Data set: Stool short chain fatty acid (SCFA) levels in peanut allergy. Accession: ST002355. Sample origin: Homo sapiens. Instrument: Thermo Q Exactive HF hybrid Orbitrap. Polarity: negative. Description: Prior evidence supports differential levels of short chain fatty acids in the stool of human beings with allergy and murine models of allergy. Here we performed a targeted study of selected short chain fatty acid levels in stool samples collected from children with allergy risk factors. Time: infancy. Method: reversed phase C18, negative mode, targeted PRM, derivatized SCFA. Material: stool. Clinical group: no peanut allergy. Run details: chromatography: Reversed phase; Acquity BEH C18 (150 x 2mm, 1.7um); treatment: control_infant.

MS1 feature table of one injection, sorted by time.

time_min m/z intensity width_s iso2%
7.14 198.9218 7.1e3 11 -
7.14 301.9052 6.6e3 3 -
7.14 274.9599 6.5e3 4 -
7.14 209.9183 9.0e3 15 -
7.14 318.8745 1.0e4 65 -
7.14 265.9273 7.8e3 17 -
7.14 225.1125 7.1e3 18 -
7.15 235.8613 8.7e3 26 -
7.15 325.9007 1.3e4 67 -
7.15 169.8326 9.7e3 12 -
7.15 213.0373 6.4e3 2 -
7.16 264.9281 7.9e3 15 -
7.17 362.8737 1.2e4 21 -
7.17 187.0602 7.8e3 7 -
7.17 393.8932 6.8e3 4 -
7.18 162.0185 9.3e3 14 -
7.18 411.1092 7.1e3 4 -
7.18 174.9962 1.7e4 5 -
7.18 181.9309 8.8e3 24 -
7.18 180.9115 6.6e3 9 -
7.18 204.9658 6.4e3 2 -
7.19 176.8162 8.8e3 8 -
7.19 288.9142 8.6e3 61 -
7.19 219.8447 7.7e3 6 -
7.20 180.0404 2.4e4 3 -
7.20 200.9972 6.4e3 11 -
7.20 387.0943 2.9e4 3 -
7.20 399.0473 1.8e4 3 -
7.20 342.0858 9.0e3 3 -
7.20 292.0572 8.2e3 2 -
7.20 237.9555 7.3e3 30 -
7.20 313.8802 6.4e3 3 -
7.21 477.0634 2.4e4 3 -
7.21 170.8321 9.0e3 46 -
7.21 445.0528 8.6e3 2 -
7.21 369.9052 8.5e3 63 -
7.21 249.9182 6.8e3 13 -
7.21 404.0844 2.3e4 3 -
7.21 455.0817 1.6e4 3 -
7.21 471.0464 9.8e3 3 -
7.21 439.0656 9.1e3 2 -
7.22 219.8619 7.7e3 15 -
7.22 426.0665 6.3e3 2 -
7.22 285.0508 1.3e4 35 -
7.22 174.9142 1.7e4 3 -
7.23 266.9941 7.8e3 12 -
7.23 198.9217 7.4e3 5 -
7.23 385.0490 6.6e3 5 -
7.23 274.9600 6.4e3 3 -
7.23 156.0654 6.8e3 3 -
7.23 217.1074 6.6e3 3 -
7.24 273.1341 6.9e3 9 -
7.24 188.1000 6.5e3 10 -
7.24 424.9111 7.0e3 8 -
7.25 209.0117 7.9e3 5 -
7.25 279.9542 6.7e3 11 -
7.25 236.0671 9.1e3 2 -
7.26 310.0677 8.5e3 3 -
7.26 344.1613 6.9e3 12 -
7.26 437.8479 8.3e3 63 -
7.26 263.8889 6.7e3 6 -
7.27 165.8932 1.3e4 64 -
7.27 209.9182 7.6e3 49 -
7.27 168.9477 7.2e3 11 -
7.27 287.9053 6.5e3 1 -
7.27 160.9142 1.6e4 7 -
7.27 387.8757 6.5e3 6 -
7.27 345.1702 7.6e3 8 -
7.28 200.1283 7.7e3 25 -
7.28 444.8906 6.7e3 4 -
7.28 293.1252 7.9e3 2 -
7.28 432.8647 6.6e3 13 -
7.29 151.0388 1.3e4 5 -
7.29 240.9103 8.6e3 52 -
7.29 214.1441 1.5e4 12 -
7.29 187.8726 1.2e4 64 -
7.29 259.0132 7.1e3 7 -
7.29 197.9222 6.4e3 3 -
7.30 238.0826 1.1e4 3 -
7.30 160.9141 1.2e4 2 -
7.30 252.0985 9.0e3 1 -
7.30 186.1125 7.7e3 3 -
7.30 352.9117 7.2e3 6 -
7.30 339.1994 7.0e3 9 -
7.31 317.0613 2.0e4 34 -
7.31 174.9139 1.9e4 9 -
7.31 182.0640 1.8e4 3 -
7.31 180.9291 1.0e4 13 -
7.31 478.9876 8.8e3 3 -
7.31 331.1386 6.9e3 9 -
7.31 343.8931 6.8e3 6 -
7.31 255.8215 1.4e4 64 -
7.31 297.1340 1.0e4 12 -
7.31 380.0707 9.3e3 4 -
7.31 187.0602 6.5e3 7 -
7.31 182.8990 1.5e4 69 -
7.31 219.9493 8.2e3 20 -
7.31 411.1092 8.2e3 13 -
7.31 198.9217 7.2e3 4 -
7.32 209.8330 2.2e4 64 -
